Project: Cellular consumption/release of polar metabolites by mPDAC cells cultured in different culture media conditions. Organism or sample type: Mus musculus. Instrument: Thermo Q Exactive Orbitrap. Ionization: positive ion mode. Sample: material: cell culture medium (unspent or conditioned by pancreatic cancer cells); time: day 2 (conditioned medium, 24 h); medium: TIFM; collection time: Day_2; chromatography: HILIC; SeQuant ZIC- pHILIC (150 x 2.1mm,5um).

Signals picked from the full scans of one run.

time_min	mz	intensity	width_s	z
9.88	128.018	2.8e6	13	-
9.88	153.091	2.0e6	15	-
9.88	134.064	1.9e6	17	-
9.88	154.098	1.8e6	14	-
9.90	132.073	4.9e6	15	-
9.90	147.072	3.0e6	9	-
9.90	147.069	1.5e6	12	-
9.90	130.046	1.3e6	15	-
9.92	147.094	1.5e6	6	-
9.92	147.058	1.5e6	5	-
9.94	126.022	4.8e7	13	1
9.94	143.049	6.3e6	13	-
9.94	167.049	3.7e6	13	-
9.94	251.037	2.8e6	12	-
9.94	190.119	1.9e6	14	-
9.94	146.053	1.6e6	12	-
9.94	124.087	9.6e5	32	-
9.96	129.026	1.4e7	13	-
9.96	170.053	1.0e6	12	-
9.98	254.041	1.4e6	9	-
10.02	133.061	1.4e7	12	-
10.02	182.132	4.3e6	11	-
10.02	137.075	2.7e6	12	-
10.06	189.124	2.2e6	13	-
10.08	90.055	1.6e7	13	1
10.08	190.071	3.4e6	9	1
10.08	88.076	1.4e6	33	-
10.10	104.071	8.2e7	6	-
10.10	197.095	4.6e6	11	-
10.10	93.065	1.6e6	12	-
10.14	87.044	3.4e6	7	-
10.16	104.071	9.4e7	4	1
10.18	108.084	6.1e6	8	-
10.18	86.060	3.6e6	12	1
10.20	87.044	3.9e6	6	1
10.22	219.098	1.9e6	12	1
10.24	76.040	1.1e7	4	-
10.24	227.115	1.5e6	15	-
10.24	227.125	9.8e5	22	-
10.26	228.100	9.4e5	12	-
